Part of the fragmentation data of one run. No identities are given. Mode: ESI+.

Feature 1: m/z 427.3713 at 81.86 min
269.1318:999 287.1532:238 409.2487:152 366.9936:123 129.0293:113 315.2709:72 410.2367:48

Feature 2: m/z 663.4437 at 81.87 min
495.2586:999 551.3197:691 607.3813:193 439.1968:133

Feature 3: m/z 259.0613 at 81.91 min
241.1680:999 217.0688:535 242.1787:314 199.0623:243 156.9410:175 231.1026:136 230.1077:132 216.1726:132 227.1750:115 187.0604:114 198.0881:108 173.1271:69 189.1086:65 147.0100:51 229.1108:47 243.1038:44

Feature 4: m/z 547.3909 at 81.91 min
305.1339:999 193.0101:117 263.0141:115 133.0841:97 467.2112:41

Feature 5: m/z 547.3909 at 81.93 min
305.1151:999 435.2254:498 530.3657:362 323.1115:197 529.5261:190 487.2468:89 417.3982:70 528.9056:54 538.5269:52 531.0250:45

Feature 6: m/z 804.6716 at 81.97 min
184.0188:999 786.5951:163 787.6295:112 745.5817:94 795.8198:57 185.0824:53 769.7854:47 663.6356:43 591.4725:41

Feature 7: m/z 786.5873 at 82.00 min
183.9919:999 768.2950:192 769.2593:172 522.5529:103 728.8799:103 726.3214:84 504.3610:79 742.4836:69 776.9827:67 385.1905:49 597.5295:46 685.4286:44 725.2552:43 528.3710:41

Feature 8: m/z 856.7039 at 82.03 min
183.9752:999 797.5922:89

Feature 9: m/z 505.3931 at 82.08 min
487.4281:999 488.3269:572 445.1647:406 447.2564:303 497.2369:264 446.1735:155 448.2698:148 461.3034:118 429.2906:92 483.9022:86 469.6955:84 459.7922:81 489.5049:80 443.3845:76 463.3104:73 317.2772:69 496.3315:65 309.2228:61 449.2536:61 462.4323:59 421.1538:58 325.2923:54 417.1577:51 428.3524:49 411.1940:49 427.3809:45 362.0351:43 477.4380:43

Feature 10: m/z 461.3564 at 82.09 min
222.9731:999 149.0210:448 223.9746:282 179.0241:272 224.9745:227 459.1823:221 137.9984:180 109.0989:102 403.2217:96 161.9978:85 95.0842:71 123.0798:65 123.1149:59 207.9590:53 197.0336:53 111.1168:49 444.1999:47 96.9044:46 427.2316:45 456.3549:44 169.8431:41

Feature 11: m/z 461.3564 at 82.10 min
443.2792:999 403.1849:862 401.1031:712 444.1910:603 303.3499:282 387.3513:278 376.2152:253 141.1151:188 452.9337:187 329.2503:168 255.1813:160 155.1602:153 417.1653:149 301.2369:126 289.1739:123 404.3921:113 371.2663:113 363.3459:108 425.3839:97 419.3403:96 359.2294:96 335.2585:91 321.2701:87 354.3970:81 268.0840:79 383.3952:78 426.2567:78 431.6839:76

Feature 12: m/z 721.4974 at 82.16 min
183.9762:999 703.4059:382 661.3634:253 663.2122:181 702.5092:143 704.5636:121 185.0287:109 595.2197:100 677.2775:91 662.2308:87 636.4307:77 621.1966:76 283.3337:64 617.3044:59 686.4836:58 678.3297:57 683.1896:57 529.3430:56 706.9827:54 477.4987:52 533.3146:52 641.4139:52 712.3702:51 690.2356:51 465.3032:51 647.3965:50 505.5446:50 347.3436:49

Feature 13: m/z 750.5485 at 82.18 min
184.0705:999 400.9913:227 185.0740:200 398.9896:102 399.9899:96 186.0749:65 387.2832:52

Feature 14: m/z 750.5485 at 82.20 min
732.5309:999 691.8270:581 184.0917:444 390.4408:435 364.3457:424 693.0468:382 733.6149:256 690.5262:206 707.4525:191 663.6331:172 185.1782:162 715.5302:135 648.5892:125 387.3856:110 361.4417:104 734.4302:102 689.7810:100 626.4181:94 609.5732:79 636.1582:78 565.5938:73 582.3161:67 494.7811:64 576.6246:64 579.5203:63 479.4007:59 488.3667:59 722.0713:58

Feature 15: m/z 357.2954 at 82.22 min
245.0931:999 339.3008:727 114.9707:362 297.0115:327 340.3361:280 133.0646:183 227.0973:151 299.0897:133 283.2080:100 251.1445:82 113.1162:79 311.3064:68 315.1965:64 209.1536:62 269.0249:56 265.2462:52 298.0489:47 184.9882:44 285.2916:43 260.2785:43

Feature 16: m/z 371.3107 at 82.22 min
195.0330:999 129.0528:703 111.0426:694 101.0584:408 285.0051:293 116.9663:223 355.0644:188 268.2596:186 285.9020:178 133.0840:174 104.9909:129 147.0628:112 106.0850:83 266.9987:75 268.9479:75 329.0046:63 224.9725:57 205.9654:42 135.0785:42 329.0797:40

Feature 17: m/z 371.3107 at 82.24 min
259.1825:999 355.0891:467 241.1368:327 129.0170:212 147.0789:205 353.2564:188 311.1463:92 354.2049:90 329.0699:40

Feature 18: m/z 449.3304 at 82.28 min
431.2685:999 390.8969:597 389.0917:537 432.2351:246 291.1294:229 405.2909:146 290.2128:131 413.2888:129 141.1403:95 142.1257:82 349.3476:73 337.1473:70 433.2021:66 193.0502:62 393.1726:62 178.9753:60 289.0884:56 286.9293:56 347.3752:54 386.2247:54 335.1389:53 143.1124:53 387.2709:52 379.0742:45 309.2709:40 161.1278:40

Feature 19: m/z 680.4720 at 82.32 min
662.6141:999 663.5726:785 620.2756:295 595.1350:294 624.5107:289 623.8412:180 644.5978:116 621.1830:106 622.6033:104 621.9669:100 645.6445:91 635.5681:90 568.2611:78 661.8065:72 591.4548:72 388.6789:70 636.3156:66 631.3896:66 611.6218:64 522.4089:63 637.4808:62 608.4605:61 510.4695:61 523.5402:52 641.7397:52 564.2757:48 612.9611:47 382.2707:44

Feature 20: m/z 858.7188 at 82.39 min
184.0172:999 841.4377:71 184.9616:50

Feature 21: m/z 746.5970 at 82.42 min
184.0150:999 605.5475:312 547.3210:172 729.3734:170 728.2634:97 686.3142:63 688.3042:45 660.9596:40

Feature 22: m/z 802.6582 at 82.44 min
184.0086:999 784.5277:111 785.4238:65 759.6189:51

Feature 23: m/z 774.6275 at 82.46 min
183.9843:999 731.6049:201 756.6246:124 633.5264:80 757.4972:72 752.4631:64 714.7821:44

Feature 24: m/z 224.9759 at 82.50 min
207.1663:999 165.1242:258 179.1772:143 208.9296:89 207.9441:72 189.1962:68 182.1032:58

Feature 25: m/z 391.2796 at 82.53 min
279.1237:999 148.9567:861 113.0874:249 261.0326:172 167.0050:169 373.2777:74 71.0771:65

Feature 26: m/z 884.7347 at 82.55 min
184.0129:999 866.6005:124 799.5670:95 825.7914:67 185.0758:47 867.6357:44 796.8351:41

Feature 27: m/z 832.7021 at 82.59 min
183.9600:999 814.7306:113 185.1120:88 355.1298:70 815.6252:51 649.5044:46 772.4041:41

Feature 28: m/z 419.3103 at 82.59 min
149.0211:999 360.8335:531 135.0783:281 275.9686:127 123.1152:119 222.9725:94 318.9629:85 207.9724:83 224.9749:67 109.1010:66 266.9798:63 123.0797:49 401.3885:45 302.7762:45 137.0939:43 107.0839:43 177.9606:41 153.1420:41

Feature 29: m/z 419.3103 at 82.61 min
275.1009:999 127.0950:563 293.1729:372 401.2677:286 359.2050:150 402.2186:119 149.0587:109 361.2418:96 377.0268:73 383.3250:69 71.0342:49 317.0884:42

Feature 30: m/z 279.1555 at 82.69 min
149.0211:999 219.0366:633 95.0844:309 205.9671:284 222.9716:262 261.2159:258 207.9705:237 218.9055:235 206.9706:235 123.0787:225 236.9987:224 261.1573:209 201.0437:190 109.0996:185 135.1146:163 121.1000:139 235.9994:137 163.1095:125 123.1147:125 167.1048:124 182.9905:116 159.1138:115 137.1312:113 149.1301:108 233.1134:108 233.1471:103 123.0903:100 165.1074:91

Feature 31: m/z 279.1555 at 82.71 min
205.0655:999 261.2099:880 237.0658:365 167.1463:253 149.0928:239 219.1519:228 243.2716:179 262.2862:153 165.1751:143 238.0309:140 236.1031:123 221.2505:111 137.1409:95 179.0305:83 251.0543:77 222.2452:75 217.2769:65 215.1411:62 139.1121:58 155.1384:55 168.0229:54 214.1687:54 81.0677:47

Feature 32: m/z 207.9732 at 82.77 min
189.9556:999 166.8448:727 191.0382:317 151.8939:297 149.1958:291 161.1822:218 162.9447:196 164.1792:185 165.1109:180 166.0340:174 139.0525:170 150.0042:148 179.1023:82 100.0428:78 172.1129:70 147.9755:68

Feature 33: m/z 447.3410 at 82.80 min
289.0899:999 141.0724:701 307.1960:358 429.3131:261 387.0359:131 388.9884:57 388.1215:54 288.0932:53 405.0442:53 148.9724:47 390.1313:45 430.3014:44 401.3094:41

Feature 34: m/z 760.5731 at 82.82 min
183.9821:999 547.3464:103 743.6873:85 743.0294:59 700.6211:50 702.2522:44

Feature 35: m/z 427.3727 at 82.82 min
111.0425:999 129.0528:633 101.0583:512 147.0631:85 185.1148:81 207.9591:75 234.1097:72 269.2062:57 300.9491:50 203.1255:48 312.9199:47 206.9614:42 123.0396:40

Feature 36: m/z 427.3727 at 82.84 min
269.1476:999 287.1416:321 409.2762:160 128.9431:146 367.0944:143 410.1871:99 315.1831:87 369.1559:62 297.2272:44 111.0777:44

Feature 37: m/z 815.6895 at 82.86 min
797.6244:999 184.0602:995 757.3933:524 798.5073:381 559.4136:269 756.6802:247 755.6667:220 779.4596:187 549.4170:138 806.8779:136 799.7449:135 787.3621:126 545.6631:125 807.9741:112 728.6985:93 489.1281:89 573.5548:87 185.0574:81 551.4795:76 739.4307:67 527.8693:66 531.2151:64 679.7094:62 617.6316:61 515.4707:59 732.4276:57 701.4254:57 518.1972:55

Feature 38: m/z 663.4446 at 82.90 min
495.2587:999 551.3199:713 607.3815:190 439.1967:129

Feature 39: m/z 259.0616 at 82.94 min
241.1534:999 242.0492:462 217.0531:457 199.0313:406 215.2129:187 90.1207:161 227.2198:142 214.0884:136 149.1729:96 231.2918:93 185.0908:93 183.0767:90 213.0813:90 217.9552:83 156.9790:75 175.1725:74 161.1728:72 159.0718:69 211.1845:68 198.0863:56 155.0013:51 147.0474:48

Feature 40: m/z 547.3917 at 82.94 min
305.1340:999 193.0101:140 263.0148:107 133.0841:97 165.0888:42

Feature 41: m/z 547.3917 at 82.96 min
305.0945:999 435.2312:563 530.3552:414 529.3672:222 323.1810:143 487.1446:105 417.0783:72 538.7675:50

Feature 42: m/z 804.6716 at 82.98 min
184.0585:999 786.6926:204 787.4906:142 746.7462:133 591.4187:89 185.0650:84 566.5339:66 663.5869:47 744.4481:46 547.1390:44 783.0924:41

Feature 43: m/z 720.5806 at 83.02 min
184.0049:999 702.5046:247 703.5005:203 660.5480:134 635.3425:71 580.4433:70 594.2504:48 661.9603:41 684.3053:41 677.6396:40

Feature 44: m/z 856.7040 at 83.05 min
183.9747:999 797.6160:76 839.7015:46

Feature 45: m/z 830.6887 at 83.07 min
184.0339:999 812.9929:100

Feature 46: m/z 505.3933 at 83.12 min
487.3249:999 488.2643:554 496.9704:372 447.1309:359 445.2086:312 446.0185:204 488.9302:96 459.4496:81 421.1885:69 463.2520:63 415.4027:61 447.9779:60 420.2794:58 277.1858:58 444.1681:57 471.2249:53 347.0085:48 464.3990:47 416.8700:47 349.1808:47 220.8443:46 403.8726:42

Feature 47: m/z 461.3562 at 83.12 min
222.9730:999 149.0210:489 223.9747:322 179.0244:256 137.9987:227 459.1812:190 224.9764:161 161.9969:93 235.2028:84 205.9698:81 109.0996:78 97.1000:76 123.1152:70 95.0844:67 457.1669:65 403.2297:60 369.3271:48 432.7823:47 355.7249:46 437.0771:46 160.1168:44 118.9120:43 128.8763:42 209.1209:42

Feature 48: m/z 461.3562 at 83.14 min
443.3274:999 403.1510:598 401.1434:451 289.1237:370 444.3945:323 303.2208:257 452.7038:216 155.1821:148 419.0012:137 307.1425:134 321.2046:129 417.1834:96 141.1027:95 402.2120:91 317.1100:73 387.2747:60 261.1421:55 415.0783:54 381.1378:53 459.2776:51 177.0724:51 365.1974:40

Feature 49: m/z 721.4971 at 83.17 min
184.0704:999 133.0841:235 185.0742:184 291.2274:163 247.2021:94 186.0748:64 165.0883:45

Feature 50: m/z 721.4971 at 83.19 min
705.5951:999 704.0959:162 704.8689:141 184.0550:104 662.4407:88 663.5083:52

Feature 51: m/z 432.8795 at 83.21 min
320.8991:999 322.9096:848 415.2562:211 210.9614:106 318.9497:95 208.9316:68 414.3604:57

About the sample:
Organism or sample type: Homo sapiens
Acquired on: LTQ Orbitrap Velos
Sample: strain: Calu-3; treatment: mock infection; material: cultured lung cells, lipid extract; method: lipidomics LC-MS/MS, positive mode, C18 column, LTQ Orbitrap Velos; time: 0 h; extract: MPLEx chloroform/methanol, organic phase (lipids)
Project: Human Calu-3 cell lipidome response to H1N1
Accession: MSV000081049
